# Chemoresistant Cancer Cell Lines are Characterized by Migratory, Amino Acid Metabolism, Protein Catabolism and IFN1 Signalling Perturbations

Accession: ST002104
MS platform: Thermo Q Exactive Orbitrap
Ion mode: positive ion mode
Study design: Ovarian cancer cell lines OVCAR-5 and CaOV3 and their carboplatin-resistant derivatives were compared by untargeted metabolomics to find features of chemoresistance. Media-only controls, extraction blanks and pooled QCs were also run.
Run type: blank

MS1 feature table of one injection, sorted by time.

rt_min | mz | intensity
18.49 | 179.8768 | 4.5e5
18.49 | 94.9396 | 3.8e5
18.49 | 235.9527 | 2.8e5
18.50 | 514.7001 | 1.2e6
18.50 | 978.5205 | 9.8e5
18.50 | 140.9176 | 9.1e5
18.50 | 1038.5225 | 6.0e5
18.50 | 657.6771 | 4.5e5
18.50 | 178.8651 | 4.1e5
18.50 | 418.7401 | 3.8e5
18.52 | 176.8631 | 8.9e5
18.52 | 94.9321 | 6.9e5
18.52 | 914.5223 | 5.1e5
18.52 | 477.7472 | 5.1e5
18.52 | 616.6540 | 4.6e5
18.52 | 1238.4305 | 3.7e5
18.52 | 235.8887 | 3.1e5
18.53 | 170.9206 | 9.2e5
18.53 | 318.7837 | 8.9e5
18.53 | 380.7844 | 7.6e5
18.53 | 542.7420 | 7.5e5
18.53 | 741.6568 | 4.5e5
18.53 | 708.6550 | 3.9e5
18.53 | 701.4923 | 3.5e5
18.53 | 212.0875 | 3.4e5
18.55 | 878.5666 | 1.3e6
18.55 | 1040.5218 | 6.2e5
18.55 | 146.9645 | 5.6e5
18.55 | 814.5674 | 5.2e5
18.55 | 524.7692 | 4.7e5
18.55 | 322.8276 | 3.3e5
18.56 | 614.6563 | 7.3e5
18.56 | 340.2170 | 4.7e5
18.56 | 462.7680 | 4.2e5
18.56 | 144.9566 | 4.0e5
18.58 | 642.6976 | 1.2e6
18.58 | 480.7413 | 8.2e5
18.58 | 508.6665 | 4.7e5
18.58 | 259.8532 | 2.8e5
18.60 | 378.2150 | 9.9e5
18.60 | 976.5229 | 8.9e5
18.60 | 639.7031 | 7.9e5
18.60 | 942.5642 | 5.0e5
18.60 | 1138.4811 | 4.8e5
18.60 | 560.7261 | 4.6e5
18.60 | 762.6353 | 4.1e5
18.60 | 637.3565 | 3.5e5
18.60 | 370.0129 | 3.5e5
18.60 | 149.0232 | 3.4e5
18.60 | 176.9363 | 3.2e5
18.61 | 680.6514 | 8.0e5
18.61 | 146.9707 | 7.3e5
18.61 | 877.5708 | 2.9e5
18.63 | 660.6822 | 7.7e5
18.63 | 822.6375 | 6.6e5
18.63 | 422.8144 | 6.4e5
18.63 | 100.1120 | 3.5e5
18.64 | 156.0769 | 9.5e5
18.64 | 662.6808 | 3.9e5
18.66 | 354.7800 | 7.2e5
18.66 | 236.8380 | 4.6e5
18.66 | 324.8256 | 4.4e5
18.66 | 701.4916 | 3.9e5
18.66 | 122.9805 | 2.4e5
18.67 | 472.3767 | 4.0e5
18.67 | 176.8961 | 3.6e5
18.67 | 841.6111 | 3.1e5
18.67 | 130.1593 | 2.7e5
18.69 | 880.5635 | 5.1e5
18.69 | 176.9053 | 4.1e5
18.69 | 92.0582 | 2.4e5
18.70 | 145.0049 | 1.2e6
18.70 | 146.9606 | 9.0e5
18.70 | 176.8497 | 6.2e5
18.70 | 714.6118 | 6.1e5
18.70 | 147.0034 | 5.3e5
18.70 | 233.8764 | 3.6e5
18.70 | 524.7696 | 3.3e5
18.72 | 493.3005 | 1.1e6
18.72 | 338.8116 | 3.7e5
18.73 | 145.0258 | 6.9e5
18.73 | 153.8594 | 3.2e5
18.75 | 212.8422 | 3.6e5
18.76 | 88.0758 | 3.9e5
18.78 | 100.1121 | 4.2e5
18.79 | 146.9962 | 6.5e5
18.79 | 267.1294 | 3.5e5
18.79 | 276.8088 | 3.3e5
18.79 | 225.1318 | 3.3e5
18.79 | 491.8010 | 3.2e5
18.81 | 472.3223 | 1.1e6
18.81 | 98.9260 | 4.6e5
18.81 | 324.8257 | 3.8e5
18.82 | 677.6566 | 4.0e5
18.84 | 144.9381 | 1.0e6
18.84 | 600.4042 | 4.3e5
18.85 | 477.7474 | 4.0e5
18.87 | 349.7665 | 4.6e5
18.87 | 233.8906 | 4.1e5
18.87 | 860.5961 | 2.9e5
18.87 | 126.1029 | 2.7e5
18.88 | 822.6389 | 3.1e5
18.90 | 324.8657 | 3.7e5
18.91 | 360.7391 | 5.7e5
18.93 | 285.8169 | 6.4e5
18.94 | 322.8275 | 3.9e5
18.94 | 225.1313 | 3.3e5
18.96 | 144.1028 | 4.6e5
18.97 | 100.1121 | 3.8e5
18.97 | 637.3570 | 3.3e5
18.97 | 217.0333 | 3.3e5
18.99 | 146.9574 | 6.8e5
18.99 | 421.1733 | 5.2e5
18.99 | 113.0711 | 2.9e5
19.00 | 288.2534 | 5.2e5
19.00 | 472.8236 | 3.2e5
19.02 | 370.0129 | 4.2e5
19.02 | 322.8328 | 2.0e5
19.05 | 146.9645 | 6.3e5
19.05 | 472.3769 | 5.7e5
19.05 | 192.8645 | 3.1e5
19.05 | 133.9599 | 2.2e5
19.07 | 147.0008 | 7.5e5
19.07 | 212.0871 | 4.5e5
19.08 | 502.7105 | 3.6e5
19.08 | 179.8771 | 3.0e5
19.10 | 380.7850 | 4.3e5
19.10 | 722.6824 | 3.7e5
19.11 | 144.9537 | 2.7e5
19.13 | 146.9352 | 4.6e5
19.14 | 100.1121 | 4.3e5
19.14 | 279.1590 | 3.3e5
19.14 | 102.0915 | 1.8e5
19.16 | 151.0968 | 2.8e5
19.17 | 145.0077 | 5.6e5
19.17 | 218.8660 | 4.0e5
19.17 | 938.5686 | 3.6e5
19.17 | 103.9516 | 3.3e5
19.20 | 118.0823 | 3.2e5
19.22 | 462.3506 | 4.5e5
19.22 | 139.0503 | 4.1e5
19.22 | 92.0584 | 2.9e5
19.23 | 331.2539 | 1.0e6
19.23 | 122.9803 | 3.5e5
19.25 | 146.9682 | 1.1e6
19.25 | 114.0915 | 4.4e5
19.25 | 257.1500 | 3.3e5
19.26 | 144.9351 | 9.8e5
19.26 | 146.9619 | 9.2e5
19.26 | 778.6094 | 3.7e5
19.26 | 878.5636 | 3.7e5
19.26 | 388.2526 | 3.6e5
19.26 | 225.1314 | 3.5e5
19.26 | 133.9599 | 3.0e5
19.28 | 146.9965 | 7.8e5
19.28 | 147.0036 | 7.1e5
19.28 | 209.1651 | 6.9e5
19.28 | 600.4045 | 5.4e5
19.29 | 103.9505 | 3.9e5
19.31 | 145.0257 | 8.6e5
19.32 | 85.0639 | 2.5e5
19.34 | 95.0605 | 6.5e5
19.35 | 349.7663 | 5.8e5
19.35 | 456.3520 | 4.6e5
19.35 | 342.2650 | 3.1e5
19.35 | 153.8595 | 3.0e5
19.37 | 150.1125 | 5.3e5
19.37 | 147.0277 | 4.6e5
19.37 | 232.1908 | 2.5e5
19.38 | 215.0354 | 7.8e5
19.38 | 227.6771 | 7.4e5
19.38 | 330.1235 | 5.0e5
19.38 | 88.0757 | 4.6e5
19.38 | 94.9329 | 4.0e5
19.38 | 217.0334 | 3.1e5
19.40 | 462.3501 | 6.7e5
19.40 | 272.2331 | 3.4e5
19.41 | 340.2169 | 6.9e5
19.41 | 151.0967 | 3.5e5
19.41 | 421.1734 | 3.2e5
19.41 | 128.0709 | 3.0e5
19.43 | 391.2840 | 5.8e5
19.43 | 331.7559 | 4.9e5
19.43 | 333.8112 | 2.9e5
19.45 | 146.9573 | 7.6e5
19.45 | 146.9324 | 4.6e5
19.45 | 343.3059 | 3.7e5
19.45 | 400.2433 | 3.2e5
19.45 | 332.1621 | 2.8e5
19.46 | 147.0002 | 6.3e5
19.46 | 97.9915 | 2.7e5
19.48 | 218.8662 | 3.9e5
19.48 | 235.8884 | 3.2e5
19.48 | 130.1591 | 2.7e5
19.49 | 349.2645 | 1.1e6
19.51 | 145.0078 | 6.9e5
19.51 | 147.0285 | 4.5e5
19.51 | 222.1122 | 1.9e5
19.52 | 146.9643 | 3.9e5
19.52 | 116.0708 | 2.7e5
